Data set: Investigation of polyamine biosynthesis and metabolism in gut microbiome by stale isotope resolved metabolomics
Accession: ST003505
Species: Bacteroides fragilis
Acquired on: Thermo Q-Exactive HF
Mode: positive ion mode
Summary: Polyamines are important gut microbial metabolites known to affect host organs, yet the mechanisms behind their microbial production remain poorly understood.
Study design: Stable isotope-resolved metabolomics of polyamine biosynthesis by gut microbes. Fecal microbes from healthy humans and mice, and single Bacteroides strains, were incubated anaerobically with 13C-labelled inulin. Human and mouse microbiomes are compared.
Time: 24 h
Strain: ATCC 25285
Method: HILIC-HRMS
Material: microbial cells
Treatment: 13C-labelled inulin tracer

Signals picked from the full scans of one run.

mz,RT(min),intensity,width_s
138.0663,0.52,5.5e5,2
175.0978,0.52,5.2e5,1
164.0820,0.52,3.5e5,1
178.0975,0.52,3.4e5,2
192.1132,0.52,2.5e5,4
70.0657,0.53,2.8e6,2
127.0979,0.53,2.7e6,2
129.1023,0.53,2.6e6,2
137.1073,0.53,2.4e6,2
166.1338,0.53,2.4e6,2
151.0979,0.53,2.3e6,3
127.0868,0.53,2.1e6,3
125.0823,0.53,2.0e6,2
164.1182,0.53,2.0e6,2
96.0812,0.53,1.9e6,3
71.0610,0.53,1.8e6,2
128.0820,0.53,1.8e6,4
99.0557,0.53,1.7e6,2
84.0812,0.53,1.6e6,2
137.0822,0.53,1.6e6,2
163.0979,0.53,1.4e6,4
114.0665,0.53,1.4e6,3
141.1023,0.53,1.4e6,2
148.0869,0.53,1.3e6,2
125.0712,0.53,1.2e6,2
108.0559,0.53,1.1e6,2
86.0605,0.53,1.1e6,2
162.1025,0.53,1.1e6,2
151.1229,0.53,1.0e6,2
89.0714,0.53,1.0e6,2
180.1495,0.53,1.0e6,2
178.1339,0.53,9.9e5,2
103.0869,0.53,9.9e5,2
96.0560,0.53,9.7e5,3
168.1495,0.53,9.5e5,2
149.0822,0.53,8.8e5,2
98.0968,0.53,8.8e5,3
153.1385,0.53,8.8e5,2
98.0605,0.53,8.5e5,2
152.0819,0.53,8.1e5,2
176.1181,0.53,7.8e5,2
69.0453,0.53,7.7e5,2
166.0976,0.53,7.3e5,5
102.0665,0.53,7.2e5,2
153.1022,0.53,7.1e5,2
86.0969,0.53,6.7e5,2
123.0667,0.53,6.3e5,2
98.0796,0.53,6.3e5,2
189.1135,0.53,5.4e5,3
151.0867,0.53,5.0e5,4
164.0932,0.53,4.7e5,9
203.1291,0.53,4.6e5,4
190.1337,0.53,4.6e5,2
192.1495,0.53,4.2e5,3
217.1449,0.53,3.0e5,4
216.1244,0.53,2.7e5,4
72.0815,0.54,2.5e6,3
165.1136,0.54,2.3e6,4
167.1292,0.54,2.0e6,2
141.1135,0.54,2.0e6,2
140.0819,0.54,1.8e6,6
142.0976,0.54,1.6e6,3
84.0562,0.54,1.6e6,3
179.1292,0.54,1.5e6,3
177.1136,0.54,1.4e6,7
168.1133,0.54,1.4e6,3
143.1180,0.54,1.3e6,3
156.1132,0.54,1.2e6,3
191.1292,0.54,1.1e6,4
131.0816,0.54,1.0e6,3
116.0821,0.54,1.0e6,2
130.0976,0.54,1.0e6,3
155.1291,0.54,9.9e5,2
197.1398,0.54,9.9e5,3
193.1449,0.54,9.2e5,3
182.1289,0.54,8.9e5,3
181.1448,0.54,8.8e5,2
170.1288,0.54,8.2e5,3
155.1179,0.54,7.8e5,2
60.0452,0.54,7.6e5,6
180.1244,0.54,7.2e5,3
208.1558,0.54,7.2e5,2
194.1402,0.54,7.0e5,3
205.1449,0.54,6.8e5,3
144.1132,0.54,6.8e5,2
145.0972,0.54,6.1e5,3
207.1605,0.54,5.8e5,3
60.0815,0.54,5.8e5,2
184.1445,0.54,5.5e5,2
196.1445,0.54,5.3e5,3
166.1088,0.54,5.2e5,4
169.1448,0.54,5.1e5,2
159.1129,0.54,4.9e5,3
158.1288,0.54,4.7e5,2
195.1606,0.54,4.6e5,2
262.1665,0.54,4.4e5,11
171.1241,0.54,4.4e5,2
222.1714,0.54,4.3e5,2
234.1715,0.54,4.2e5,2
219.1604,0.54,4.2e5,3
169.1336,0.54,4.1e5,3
246.1714,0.54,4.1e5,4
185.1398,0.54,4.0e5,2
237.1711,0.54,4.0e5,2
194.1290,0.54,3.9e5,4
117.0661,0.54,3.6e5,6
75.0559,0.54,3.5e5,2
168.1244,0.54,3.2e5,2
183.1606,0.54,3.2e5,2
210.1601,0.54,3.1e5,2
249.1711,0.54,2.9e5,3
208.1444,0.54,2.8e5,3
248.1872,0.54,2.7e5,2
102.0918,0.54,2.7e5,5
221.1761,0.54,2.6e5,3
209.1760,0.54,2.5e5,2
198.1603,0.54,2.5e5,2
231.1354,0.54,2.3e5,15
185.1286,0.54,2.3e5,2
244.1559,0.54,2.2e5,4
154.0976,0.55,2.0e6,5
159.1493,0.55,1.9e6,2
182.1654,0.55,1.5e6,2
169.1085,0.55,1.5e6,4
183.1242,0.55,1.3e6,3
155.0929,0.55,1.3e6,9
184.1810,0.55,1.2e6,2
195.1243,0.55,1.1e6,8
173.1286,0.55,1.0e6,3
181.1085,0.55,9.5e5,10
143.1544,0.55,9.5e5,3
206.1402,0.55,9.1e5,3
145.1337,0.55,8.9e5,3
209.1398,0.55,8.5e5,3
167.1544,0.55,8.5e5,2
192.1245,0.55,8.3e5,8
167.0929,0.55,8.1e5,9
158.1654,0.55,8.0e5,2
207.1242,0.55,7.5e5,11
178.1089,0.55,7.3e5,11
116.1074,0.55,6.9e5,8
236.1508,0.55,6.8e5,3
171.1606,0.55,6.6e5,2
222.1351,0.55,6.6e5,9
220.1558,0.55,6.5e5,3
180.1133,0.55,6.4e5,5
218.1402,0.55,6.1e5,3
184.1083,0.55,6.0e5,4
208.1195,0.55,5.9e5,11
193.1086,0.55,5.9e5,11
204.1246,0.55,5.8e5,12
223.1555,0.55,5.7e5,3
221.1399,0.55,5.6e5,10
210.1351,0.55,5.5e5,3
224.1507,0.55,5.2e5,3
250.1663,0.55,5.1e5,3
211.1555,0.55,5.1e5,2
248.1508,0.55,5.1e5,10
234.1352,0.55,4.9e5,11
196.1195,0.55,4.8e5,3
153.0772,0.55,4.8e5,12
211.1191,0.55,4.8e5,9
235.1556,0.55,4.6e5,3
221.1511,0.55,4.4e5,2
172.1081,0.55,4.3e5,3
198.1239,0.55,4.2e5,8
158.0926,0.55,4.2e5,6
232.1558,0.55,4.1e5,10
220.1195,0.55,3.9e5,15
186.1239,0.55,3.9e5,3
233.1511,0.55,3.8e5,4
247.1667,0.55,3.8e5,3
197.1035,0.55,3.7e5,11
141.0772,0.55,3.6e5,15
134.1178,0.55,3.6e5,2
143.0817,0.55,3.4e5,6
185.1035,0.55,3.3e5,10
185.1650,0.55,3.3e5,2
237.1349,0.55,3.2e5,3
251.1504,0.55,3.2e5,9
245.1511,0.55,3.2e5,12
226.1300,0.55,3.2e5,2
212.1394,0.55,3.1e5,3
276.1820,0.55,3.0e5,3
194.1039,0.55,3.0e5,15
210.1239,0.55,2.9e5,9
259.1668,0.55,2.9e5,3
233.1400,0.55,2.9e5,9
273.1822,0.55,2.9e5,2
240.1457,0.55,2.8e5,2
182.1039,0.55,2.8e5,12
219.1242,0.55,2.8e5,9
264.1458,0.55,2.7e5,9
230.1401,0.55,2.7e5,4
205.1198,0.55,2.7e5,4
207.1355,0.55,2.6e5,5
238.1301,0.55,2.6e5,9
182.1403,0.55,2.6e5,2
155.0816,0.55,2.6e5,6
261.1461,0.55,2.5e5,14
